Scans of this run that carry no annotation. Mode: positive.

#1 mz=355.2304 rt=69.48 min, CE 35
(261.2043; 3) (267.1584; 7) (297.0695; 3) (309.1192; 2) (313.3554; 46) (313.9940; 91) (319.3009; 2) (331.2027; 23) (331.9315; 18) (337.2061; 100)

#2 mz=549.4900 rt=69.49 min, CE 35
(245.2059; 18) (309.0228; 29) (311.6657; 34) (392.2913; 18) (456.5292; 40) (503.0714; 63) (504.5735; 26) (512.6567; 29) (517.5540; 21) (525.8047; 27) (529.4167; 17) (531.2540; 100) (532.2957; 31) (539.8654; 47)

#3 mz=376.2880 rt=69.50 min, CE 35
(211.2296; 27) (222.8484; 17) (235.8807; 21) (299.0171; 39) (303.9304; 24) (312.8749; 22) (316.0647; 16) (327.2951; 21) (334.7875; 100) (340.9494; 36) (352.8845; 31) (355.2361; 43) (358.4173; 98) (359.2749; 93)

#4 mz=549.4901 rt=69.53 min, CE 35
(238.8940; 22) (313.3383; 36) (341.3329; 15) (387.0944; 14) (413.8657; 30) (427.6547; 16) (445.9562; 24) (503.2688; 67) (505.0994; 15) (506.7842; 14) (507.7624; 16) (531.2139; 100) (534.1694; 16) (540.2767; 41)

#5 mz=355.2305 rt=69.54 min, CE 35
(267.0959; 7) (296.2079; 2) (297.2311; 3) (309.2551; 2) (313.2538; 28) (313.8861; 100) (319.3303; 2) (326.4043; 49) (327.2962; 27) (331.1083; 20) (331.9414; 17) (336.6729; 18) (337.3983; 78)

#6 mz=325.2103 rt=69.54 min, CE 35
(212.1509; 3) (268.1384; 100) (269.1670; 46) (307.3041; 11)

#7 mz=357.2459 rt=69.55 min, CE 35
(163.2005; 2) (269.1066; 5) (283.0039; 2) (311.1946; 5) (314.2901; 5) (315.2869; 9) (316.0009; 14) (321.2732; 8) (334.0611; 2) (337.2452; 2) (339.3010; 100) (339.9725; 2)

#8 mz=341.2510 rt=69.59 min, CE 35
(108.9974; 3) (120.9805; 3) (135.1015; 4) (149.0370; 3) (247.3134; 5) (323.3466; 100)

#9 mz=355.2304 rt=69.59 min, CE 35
(135.0466; 2) (189.1254; 2) (239.0917; 3) (241.1581; 2) (261.3013; 3) (267.0524; 3) (313.1118; 32) (313.8360; 100) (319.2909; 3) (326.4054; 48) (327.3888; 17) (331.2517; 30) (332.1545; 6) (337.2679; 94)

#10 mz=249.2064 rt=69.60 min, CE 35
(94.9705; 4) (114.9584; 26) (116.9437; 10) (158.9421; 2) (173.0269; 100) (174.9464; 10) (191.1257; 4) (192.7765; 4) (203.1305; 3) (206.9785; 4) (208.0575; 4) (222.1856; 2) (226.9681; 3) (231.0391; 20)

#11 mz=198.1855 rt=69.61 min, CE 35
(78.9382; 35) (80.9651; 54) (82.9414; 100) (92.9574; 38) (94.9452; 48) (96.8883; 99) (99.9285; 35) (106.9829; 48) (111.0359; 34) (114.0131; 37) (121.0109; 60) (128.0962; 31) (163.0260; 17) (180.0199; 40)

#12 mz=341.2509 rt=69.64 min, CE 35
(121.0504; 3) (135.0558; 3) (149.1151; 2) (161.0096; 3) (245.2657; 2) (305.2752; 3) (323.2687; 100)

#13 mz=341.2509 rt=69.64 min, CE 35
(307.3264; 3) (325.3136; 100)

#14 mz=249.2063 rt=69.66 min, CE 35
(114.9575; 28) (116.9816; 12) (123.0370; 2) (173.0289; 100) (189.1011; 3) (193.1206; 5) (203.1165; 3) (205.1502; 5) (206.0799; 2) (207.9790; 4) (213.0426; 5) (231.0842; 26) (236.9946; 3)

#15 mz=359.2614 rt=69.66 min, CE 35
(251.1888; 13) (253.1189; 2) (276.0932; 3) (292.1879; 2) (317.8599; 9) (323.2939; 19) (328.3669; 5) (331.3293; 4) (340.3776; 52) (341.3694; 100) (345.3607; 2)

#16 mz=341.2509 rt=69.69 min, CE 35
(109.0133; 2) (121.0414; 3) (135.0500; 5) (247.2753; 6) (299.3332; 2) (305.1859; 2) (323.2944; 100)

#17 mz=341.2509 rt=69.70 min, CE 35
(307.3441; 4) (325.3277; 100)

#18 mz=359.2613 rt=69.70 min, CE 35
(105.9733; 4) (195.1201; 4) (197.1356; 3) (245.0767; 5) (251.3059; 9) (255.0103; 3) (265.2577; 10) (276.1504; 8) (279.2659; 2) (310.0473; 3) (312.7475; 6) (318.2003; 9) (323.2601; 9) (341.3268; 100)

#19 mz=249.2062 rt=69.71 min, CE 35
(100.9478; 4) (114.9371; 33) (116.9663; 12) (123.0543; 5) (136.0858; 3) (173.0080; 100) (191.0584; 4) (192.9772; 5) (203.2103; 9) (205.1059; 3) (207.2202; 4) (208.1229; 10) (228.2645; 2) (231.2045; 21)

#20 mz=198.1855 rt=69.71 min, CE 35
(68.9248; 51) (80.9779; 75) (82.8911; 100) (85.8957; 25) (92.9908; 35) (95.0453; 60) (96.9767; 96) (100.0411; 35) (107.0000; 80) (111.0130; 44) (114.0419; 31) (121.0816; 68) (124.9922; 21) (180.1571; 38)

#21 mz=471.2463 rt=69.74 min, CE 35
(176.9900; 6) (218.0094; 68) (341.0292; 2) (424.1124; 2) (425.2282; 5) (429.5211; 7) (430.1767; 100) (434.3593; 2) (435.1658; 2) (446.1277; 3) (447.8358; 22) (453.2561; 8) (456.0884; 3) (461.8370; 3)

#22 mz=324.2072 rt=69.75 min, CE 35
(212.0593; 3) (268.1642; 100)

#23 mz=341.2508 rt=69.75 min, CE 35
(307.3475; 3) (314.3901; 13) (325.3482; 100)

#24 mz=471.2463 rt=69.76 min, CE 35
(177.0558; 16) (206.2063; 13) (218.0966; 49) (218.9279; 59) (219.9643; 13) (289.7730; 13) (355.9287; 18) (382.9313; 14) (430.3191; 77) (431.2334; 100) (448.8642; 22) (453.7551; 36) (454.5295; 14) (455.9568; 20)

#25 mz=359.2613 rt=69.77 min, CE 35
(162.9976; 2) (197.0106; 2) (251.2950; 12) (275.1334; 5) (310.2192; 3) (313.3343; 5) (314.8782; 5) (323.2663; 11) (328.2842; 3) (331.1286; 8) (341.3362; 100) (350.2531; 8)

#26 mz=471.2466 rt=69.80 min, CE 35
(176.9033; 12) (217.9416; 41) (243.9751; 3) (247.9490; 2) (262.1456; 3) (299.2210; 4) (305.8678; 4) (384.2328; 6) (389.0751; 3) (430.1509; 100) (447.3667; 25) (448.0056; 9) (453.3194; 14) (461.2987; 5)

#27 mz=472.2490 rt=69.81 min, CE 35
(177.0060; 5) (217.9580; 42) (219.0272; 22) (230.2171; 4) (253.2938; 5) (286.7832; 7) (310.7779; 5) (390.2957; 6) (412.9172; 5) (427.0883; 6) (429.7534; 7) (431.1299; 100) (441.0423; 6) (448.9142; 15)

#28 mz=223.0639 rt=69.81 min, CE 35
(152.0298; 3) (205.1714; 2) (207.0152; 100) (208.9671; 11)

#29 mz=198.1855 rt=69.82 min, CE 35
(68.9128; 31) (78.9162; 27) (80.9149; 47) (82.8955; 77) (85.9871; 24) (93.0051; 38) (94.9771; 61) (96.9565; 100) (99.9600; 30) (107.0547; 76) (111.0165; 34) (114.0780; 35) (121.0660; 48) (179.9604; 25)

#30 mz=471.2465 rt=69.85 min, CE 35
(176.8620; 8) (217.9209; 60) (241.1394; 2) (267.1198; 3) (303.6829; 5) (314.0670; 2) (384.1863; 5) (413.1249; 4) (430.1537; 100) (446.3857; 3) (447.7632; 28) (453.2512; 9) (462.3976; 5)

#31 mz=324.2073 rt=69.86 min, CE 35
(212.1415; 4) (268.1693; 100)

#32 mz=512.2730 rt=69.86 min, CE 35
(260.2319; 32) (442.0659; 18) (451.4157; 20) (465.4962; 18) (466.2416; 44) (471.3474; 20) (476.8749; 22) (477.4759; 20) (484.9513; 15) (489.1354; 22) (493.8976; 100) (494.5313; 25)

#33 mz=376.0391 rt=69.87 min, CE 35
(165.0380; 7) (221.0918; 6) (233.9358; 6) (245.1648; 6) (254.0156; 9) (271.0383; 23) (330.1588; 14) (332.9051; 10) (334.7808; 66) (339.2892; 22) (345.3792; 12) (348.3083; 10) (357.3658; 100) (358.2067; 34)

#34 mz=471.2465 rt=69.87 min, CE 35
(218.0245; 40) (219.0302; 8) (239.0064; 8) (299.8671; 11) (314.1420; 8) (374.8786; 8) (379.9318; 8) (430.2771; 21) (431.0956; 100) (443.8282; 10) (448.9352; 19) (450.9538; 7) (454.3679; 20) (458.0633; 7)

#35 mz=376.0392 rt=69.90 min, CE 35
(151.0584; 15) (169.1471; 26) (256.1894; 26) (271.1046; 49) (292.3442; 15) (295.7261; 20) (319.2036; 25) (327.1882; 36) (330.2503; 17) (334.8251; 80) (357.2104; 93) (358.3578; 100) (361.7545; 20) (366.8942; 15)

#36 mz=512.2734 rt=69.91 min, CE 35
(302.6851; 32) (341.1719; 52) (424.2416; 36) (435.6965; 46) (453.4371; 32) (464.1217; 43) (476.5326; 32) (488.9211; 100) (495.2108; 23)

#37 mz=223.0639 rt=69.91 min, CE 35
(206.9981; 100) (209.0283; 10)

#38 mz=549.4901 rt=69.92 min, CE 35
(164.9944; 21) (267.1006; 49) (281.1359; 44) (313.2941; 90) (322.3171; 28) (375.0812; 24) (451.4339; 33) (485.1188; 29) (489.0878; 24) (503.5954; 40) (512.5831; 24) (521.1592; 20) (523.2966; 29) (531.4092; 100)

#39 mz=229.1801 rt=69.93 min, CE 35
(94.9385; 4) (96.0144; 4) (97.0058; 2) (109.1399; 4) (147.0835; 3) (152.0916; 6) (175.1278; 13) (176.0705; 55) (187.9428; 3) (193.0825; 25) (194.0793; 100) (210.1914; 33) (211.1584; 78) (212.1863; 78)

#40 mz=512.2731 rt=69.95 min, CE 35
(169.1412; 31) (276.9617; 21) (422.3277; 17) (440.2990; 18) (441.3063; 33) (442.9223; 19) (448.2730; 14) (466.0606; 30) (474.8178; 23) (476.1542; 15) (489.2578; 26) (494.4880; 100) (495.1314; 18) (504.5346; 12)

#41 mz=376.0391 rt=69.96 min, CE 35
(113.0438; 7) (150.9246; 7) (218.1447; 10) (228.9380; 11) (293.1431; 11) (313.6702; 10) (334.8869; 100) (346.2824; 9) (347.1750; 7) (353.2359; 8) (357.3826; 50) (358.3222; 37) (366.1030; 11) (367.7858; 8)

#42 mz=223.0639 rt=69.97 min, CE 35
(207.0000; 100) (208.9669; 11)

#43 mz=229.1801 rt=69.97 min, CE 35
(94.9666; 3) (96.9598; 5) (98.0130; 2) (109.0079; 3) (129.0767; 3) (152.0242; 3) (175.0914; 17) (176.1500; 58) (187.9312; 3) (193.0740; 21) (194.0960; 100) (210.1711; 37) (211.1411; 80) (212.1849; 72)

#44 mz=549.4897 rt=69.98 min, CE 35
(219.2666; 47) (311.1118; 14) (312.7811; 65) (334.9464; 13) (450.5242; 14) (480.5292; 14) (491.8973; 17) (503.3040; 26) (507.2206; 23) (526.3127; 27) (530.5701; 40) (531.2899; 100) (532.1857; 23) (533.3581; 53)

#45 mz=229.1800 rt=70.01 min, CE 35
(94.9818; 4) (96.0080; 3) (97.0544; 2) (136.1450; 2) (146.9265; 2) (152.0223; 4) (175.0769; 16) (176.1455; 52) (188.0144; 3) (193.0737; 28) (194.1713; 100) (210.1585; 34) (211.1507; 83) (212.1214; 71)

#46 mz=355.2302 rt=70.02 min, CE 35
(267.0472; 3) (309.2431; 3) (313.2648; 42) (313.9889; 100) (327.3809; 12) (331.1541; 24) (332.0826; 11) (337.2599; 78)

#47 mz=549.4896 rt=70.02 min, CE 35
(281.2549; 41) (284.9507; 26) (286.9262; 21) (313.2407; 35) (313.9015; 26) (369.2283; 33) (394.7498; 26) (417.4763; 21) (424.6826; 20) (502.8113; 46) (503.7254; 67) (507.9113; 33) (529.0129; 62) (531.0281; 100)

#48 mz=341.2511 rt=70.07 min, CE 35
(121.0308; 2) (135.1276; 4) (161.0356; 2) (175.0152; 2) (231.1282; 2) (247.2860; 5) (295.0397; 4) (305.2358; 3) (323.2530; 100)

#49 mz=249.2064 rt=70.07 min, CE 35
(100.9765; 5) (114.9200; 24) (116.9713; 9) (173.0315; 100) (175.0900; 8) (189.1522; 4) (190.9364; 2) (193.1893; 4) (203.1631; 4) (207.1837; 7) (208.0220; 34) (221.1222; 4) (225.8456; 5) (231.1713; 12)

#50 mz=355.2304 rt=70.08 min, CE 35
(197.0350; 2) (243.2905; 3) (267.0178; 5) (309.2273; 3) (313.2004; 26) (313.9545; 100) (319.3119; 3) (326.3810; 54) (330.7079; 2) (331.3371; 31) (332.0819; 11) (337.1783; 88)

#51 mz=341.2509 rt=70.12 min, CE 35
(121.0276; 3) (135.1042; 3) (149.0628; 2) (161.0491; 3) (247.2923; 3) (283.0712; 2) (305.2743; 3) (323.2855; 100)

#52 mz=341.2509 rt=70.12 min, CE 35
(307.2863; 3) (325.3097; 100)

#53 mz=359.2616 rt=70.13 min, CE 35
(283.3405; 2) (296.3494; 7) (299.0657; 4) (309.1256; 3) (313.1051; 4) (317.9850; 10) (337.1810; 2) (341.2421; 100)

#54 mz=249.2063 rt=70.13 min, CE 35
(114.9477; 24) (116.8681; 8) (134.9426; 6) (136.9135; 4) (148.9004; 2) (151.1455; 2) (153.1824; 3) (173.0480; 100) (174.9753; 6) (193.2098; 11) (206.9992; 9) (207.9954; 49) (223.0017; 3) (231.0924; 20)

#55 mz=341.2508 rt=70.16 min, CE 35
(120.9401; 2) (135.0977; 4) (146.9782; 2) (149.0145; 2) (247.1858; 5) (283.1988; 2) (295.0968; 3) (305.3049; 4) (312.2927; 2) (323.2529; 100)

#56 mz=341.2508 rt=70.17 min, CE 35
(307.2888; 3) (325.3340; 100)

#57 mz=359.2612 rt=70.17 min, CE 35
(221.1475; 3) (222.9164; 5) (227.1201; 5) (251.0876; 8) (265.0742; 3) (271.1786; 5) (276.1546; 3) (313.3788; 14) (314.1873; 4) (318.2979; 15) (323.1409; 4) (340.6544; 100) (341.3940; 95) (342.8249; 4)

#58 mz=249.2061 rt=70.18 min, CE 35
(80.9034; 4) (114.9435; 38) (116.9579; 8) (173.0393; 100) (174.9525; 8) (191.0914; 3) (193.0894; 4) (207.0131; 4) (208.1325; 26) (221.0887; 7) (222.2742; 2) (226.0787; 3) (231.0545; 20) (234.1452; 4)

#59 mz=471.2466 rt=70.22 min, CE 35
(176.9636; 10) (194.8568; 3) (217.9597; 46) (224.8528; 2) (289.3513; 3) (299.7097; 4) (355.9806; 4) (384.1848; 2) (425.2135; 4) (430.0976; 100) (447.3540; 12) (447.9630; 15) (453.3387; 9) (460.4351; 3)

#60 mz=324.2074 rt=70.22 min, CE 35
(212.1065; 4) (268.2155; 100)

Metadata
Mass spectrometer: LTQ-FT (Thermo Fisher Scientific)
Sample: blank or medium control
Dataset: LC-MS analysis of parsley
